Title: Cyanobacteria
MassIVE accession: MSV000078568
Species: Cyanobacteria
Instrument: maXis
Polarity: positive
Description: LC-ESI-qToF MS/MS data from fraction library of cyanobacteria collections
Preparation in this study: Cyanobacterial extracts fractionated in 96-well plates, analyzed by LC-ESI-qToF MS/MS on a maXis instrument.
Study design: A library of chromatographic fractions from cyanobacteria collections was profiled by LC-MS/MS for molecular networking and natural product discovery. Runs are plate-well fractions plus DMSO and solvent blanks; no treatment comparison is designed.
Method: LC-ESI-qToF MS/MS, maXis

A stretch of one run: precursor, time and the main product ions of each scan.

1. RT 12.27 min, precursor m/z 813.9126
strong (>30%): 535.524 536.524 534.518
medium (5-30%): 431.113 227.054 537.508 266.199 376.411 363.099 146.189 390.358 409.219 537.540 811.429
weak (<5%): 508.530 507.517 152.196 812.126 150.196 533.501 353.158 263.285

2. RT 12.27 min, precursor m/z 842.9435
strong (>30%): 588.641 227.058 616.686
medium (5-30%): 589.645 431.116 363.105 348.345 590.647 228.064 567.152 461.481 159.040 248.244 617.695 703.182 228.141 531.499 799.702 462.496 839.983 585.628 704.213

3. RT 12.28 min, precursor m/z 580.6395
strong (>30%): 224.271 210.246
medium (5-30%): 227.058 520.830 225.273 578.872 578.758 578.663 201.187 130.050 371.427 301.283 560.751 177.024 182.217 211.254 282.218 323.347 126.865 152.184 179.072 443.096

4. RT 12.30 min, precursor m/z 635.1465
strong (>30%): 227.064 431.128 363.106 159.041
medium (5-30%): 499.146 567.167 91.018 559.562 197.082 531.504 228.069 432.134 133.169 613.794 237.281 364.111 592.929 619.580 239.219 366.110 295.007 633.631

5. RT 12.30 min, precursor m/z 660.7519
strong (>30%): 439.416 495.511 308.330 496.512 608.695 383.334 253.000 440.423 310.326 441.435 658.863 219.024 525.089 345.069 551.603
medium (5-30%): 266.315 301.355 636.611 365.406 400.453 504.490 657.703

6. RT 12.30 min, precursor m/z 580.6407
strong (>30%): 224.274
medium (5-30%): 225.281 227.061 467.542 211.253 547.606 175.899 431.135 191.228
weak (<5%): 184.980 340.386 182.208 227.258 175.123 210.247 226.255 577.760 195.214 272.834 401.370 447.096 509.802

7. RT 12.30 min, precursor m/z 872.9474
strong (>30%): 618.665 227.063 619.662
medium (5-30%): 703.206 431.132 213.260 213.225 224.274 635.189 295.082 870.034 830.705 832.711 363.112 580.690 590.659 620.693 620.658 567.165 499.139 832.666 538.172

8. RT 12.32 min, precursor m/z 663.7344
strong (>30%): 439.314 495.392 496.391 551.466 607.544 440.313 227.008
medium (5-30%): 608.546 660.646 661.716 661.647 308.250 363.016 310.263 159.006 309.250 552.465 383.237 598.542 431.018 157.024 487.370

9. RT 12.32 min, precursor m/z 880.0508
strong (>30%): 224.221 580.544 217.159 581.545
medium (5-30%): 210.200 225.224 218.161 617.608 582.554 619.538 618.524 631.624
weak (<5%): 121.000 876.808 91.000 215.175 431.025 214.173 633.588 232.193 418.418 180.187

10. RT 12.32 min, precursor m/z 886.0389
strong (>30%): 504.492 227.009 632.548 633.546
medium (5-30%): 631.625 609.426 431.022 505.495 883.735 882.860 390.395 518.490 559.426 607.445 533.350 465.483 159.006 882.145 496.690 221.209 625.027 242.999

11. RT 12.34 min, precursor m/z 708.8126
strong (>30%): 495.363 663.586 551.438 664.590
medium (5-30%): 607.514 552.442 496.368 439.289 608.514 440.293 383.218 553.453 665.590
weak (<5%): 609.514 497.370 705.623 226.994 441.299 363.243 706.567 307.169 611.057

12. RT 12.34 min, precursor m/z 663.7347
strong (>30%): 495.365 439.291 607.511 496.364 440.291
medium (5-30%): 551.434 226.994 608.514 383.219 226.259 327.135 552.442 158.994 660.607 214.201 497.373 384.222 575.380 431.001 609.066 521.353 661.666

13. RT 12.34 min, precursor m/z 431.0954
strong (>30%): 226.995
medium (5-30%): 158.995 362.990 294.998 363.156 227.999
weak (<5%): 367.206 311.344 397.790 428.385 429.396 428.310 90.999 210.180 227.052 312.363 320.961 364.002 375.323

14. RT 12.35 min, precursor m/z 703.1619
strong (>30%): 431.002 226.997 701.550 495.362 158.994 663.584
medium (5-30%): 619.412 362.999 551.441 559.379 499.005 439.286 607.516 567.008 294.999 496.360 105.092 495.414 106.094 664.615 339.240 635.011

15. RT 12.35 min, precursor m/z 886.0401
strong (>30%): 632.518 226.995 158.993 633.522
medium (5-30%): 224.210 390.383 591.373 504.484 431.002 226.081 217.185 686.572 225.213 831.283 519.424 592.391 631.584 393.310 391.378 685.578 380.981 715.384

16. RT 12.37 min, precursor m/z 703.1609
strong (>30%): 227.040 495.464 363.071 431.090 663.721 551.548
medium (5-30%): 159.026 499.102 559.503 439.380 607.647 685.709 567.116 619.533 699.292 495.530 430.978 587.508 615.025 635.128 283.241 370.835

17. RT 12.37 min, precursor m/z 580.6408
strong (>30%): 210.233
medium (5-30%): 224.257 211.238 182.191 312.058 295.052 389.009 578.082 448.080 208.783 363.120 577.715 175.954 578.815 319.278 210.012 461.671 230.233 511.180 191.218 243.172 573.154

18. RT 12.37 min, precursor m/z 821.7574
strong (>30%): 685.713 686.717
medium (5-30%): 227.042 687.721 161.170 159.025 819.922 363.084 757.312 257.073 163.184 164.211 448.080 786.857 431.097 817.384 160.173 688.719 746.795 581.512 711.713 116.973

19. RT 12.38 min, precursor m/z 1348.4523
strong (>30%): 685.711 686.714
medium (5-30%): 227.046 687.720 363.075 685.549 635.144 555.097 159.029 228.061 668.085 319.285 696.330 602.601 675.818 686.553 1059.212 448.080 499.108 686.485 470.112 293.079

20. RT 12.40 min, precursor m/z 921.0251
strong (>30%): 616.642
medium (5-30%): 617.645 634.660 618.645 262.247 376.363 643.536 503.512 602.620 856.948 227.040 489.487
weak (<5%): 857.941 257.201 263.228 583.490 625.463 379.373 663.719 504.504 431.091 906.919

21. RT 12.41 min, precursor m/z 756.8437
strong (>30%): 712.670 713.676
medium (5-30%): 685.711 686.713 756.836 753.722 711.664 633.565 714.677 754.725 227.043 559.495 687.726 625.097 431.079 159.027 587.517 355.023 228.040 552.610 146.174 203.848

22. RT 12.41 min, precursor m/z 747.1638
strong (>30%): 709.667 710.669
medium (5-30%): 711.669
weak (<5%): 693.628 227.044

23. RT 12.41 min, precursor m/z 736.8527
strong (>30%): 619.539 559.496 560.498 620.543
medium (5-30%): 587.505 431.089 363.072 227.041 159.030 588.507 532.450 494.768 327.362 486.408 607.621 495.475 527.406 235.230 559.980 213.202 473.466 482.481

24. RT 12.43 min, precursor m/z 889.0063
strong (>30%): 632.644 633.645
medium (5-30%): 634.650 392.360 260.232 278.248
weak (<5%): 234.237 224.251 395.408 519.512 268.258 377.353 887.015 490.480 501.497 363.337 155.133 250.202 635.652 281.307 506.489

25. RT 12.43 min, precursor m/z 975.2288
strong (>30%): 227.042 703.143 431.086
medium (5-30%): 771.167 839.178 363.071 295.057 567.126 309.271 973.085 635.137 159.024 146.176 313.340 907.193 499.109 686.708 218.218 601.224 627.674 314.364 619.628

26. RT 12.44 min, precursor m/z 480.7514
strong (>30%): 312.279 478.690 421.114 371.319 445.446 227.041 400.447 436.403 346.991 417.235 442.243 441.468

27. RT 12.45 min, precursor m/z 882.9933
strong (>30%): 602.619 632.643
medium (5-30%): 362.333 603.626 227.042 224.252 248.226 489.491 210.232 620.633 604.627 633.643 260.227 337.059 505.487 475.478 519.513 580.634 392.365 581.635 205.066 543.144

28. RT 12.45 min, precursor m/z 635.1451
strong (>30%): 431.088 227.041 159.027 363.073
medium (5-30%): 295.056 632.796 365.072 567.126 482.720 629.706 631.699 499.103 432.109 503.443 450.421 465.712 295.092 558.507 175.176 351.384 606.530 469.314

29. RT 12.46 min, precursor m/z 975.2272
strong (>30%): 227.040 363.071
medium (5-30%): 771.182 431.089 295.057 703.143 567.114 839.175 635.121 146.177 631.492 907.191 159.032 228.039 466.726 315.350 647.585 229.054 499.104 673.585 594.019 699.600

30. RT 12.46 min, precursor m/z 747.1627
strong (>30%): 709.668 710.671
medium (5-30%): 711.665 693.635
weak (<5%): 653.580 712.665 159.027 227.042 694.625 603.505 330.368 301.835

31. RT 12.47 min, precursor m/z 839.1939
strong (>30%): 226.995 567.002 703.003 431.000 362.999 616.513
medium (5-30%): 499.006 294.994 704.015 432.004 559.355 227.999 635.994 158.995 635.002 369.038 262.202 655.448 390.289 771.000 636.492 702.930

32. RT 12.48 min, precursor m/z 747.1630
strong (>30%): 709.524 710.528
medium (5-30%): 711.520 226.997 693.489 744.968 200.990
weak (<5%): 712.517 745.573 744.712 494.663 608.998 694.500 695.491 709.907 158.998 441.366 661.407 677.662 218.965 700.153 425.421

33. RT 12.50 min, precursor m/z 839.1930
strong (>30%): 226.948 566.892 158.961 362.921 702.864
medium (5-30%): 430.912 559.243 498.893 541.238 560.258 634.870 837.533 543.213 770.856 567.892 616.392 242.928 294.932 159.974 248.121 635.901 647.216

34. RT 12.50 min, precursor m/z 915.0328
strong (>30%): 632.387 633.388 226.951
medium (5-30%): 634.393 430.913 498.904 639.326 616.392 578.257 591.251 158.964 363.180 559.217 260.120 362.920 847.536 224.160 869.534 912.602 371.159 592.261 494.561
